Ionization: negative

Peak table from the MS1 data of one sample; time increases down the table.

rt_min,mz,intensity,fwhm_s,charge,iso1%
12.36,191.008,6.6e4,15,-,-
12.38,338.990,2.6e5,25,-,-
12.38,450.949,5.6e4,16,1,31
12.39,217.017,3.6e4,17,-,-
12.41,262.057,3.9e4,14,-,-
12.43,293.998,9.7e4,17,-,-
12.44,294.994,3.8e5,20,-,-
12.44,85.030,2.6e5,57,-,-
12.44,212.990,1.2e5,19,-,-
12.44,504.945,9.0e4,25,-,-
12.44,213.002,6.1e4,20,-,-
12.46,505.943,9.5e4,23,-,-
12.46,607.063,7.3e4,12,1,17
12.46,259.010,6.8e4,15,-,-
12.46,503.945,5.5e4,20,-,-
12.46,251.969,1.1e5,17,-,-
12.46,403.009,3.8e4,14,-,-
12.49,191.012,1.8e5,23,-,-
12.49,190.950,9.3e4,17,-,-
12.49,354.062,6.7e4,12,-,-
12.51,481.978,4.4e5,19,-,-
12.51,482.976,3.5e5,17,-,-
12.51,483.973,3.5e5,18,1,11
12.51,191.030,1.3e5,15,-,-
12.51,205.036,1.2e5,14,-,-
12.51,251.470,9.1e4,20,-,-
12.51,604.072,7.2e4,14,1,30
12.51,277.021,3.6e4,12,-,-
12.51,259.046,3.5e4,12,-,-
12.53,252.467,1.1e5,19,-,-
12.59,145.015,4.9e5,37,-,-
12.59,96.970,4.0e5,170,-,-
12.59,71.014,1.8e5,280,-,-
12.59,337.042,1.4e5,16,1,14
12.59,138.985,5.9e4,71,-,-
12.59,277.057,3.8e4,20,-,-
12.61,360.972,3.4e4,19,-,-
12.62,360.058,1.5e5,24,1,13
12.62,175.017,6.5e4,25,-,-
12.62,380.052,4.0e4,22,-,-
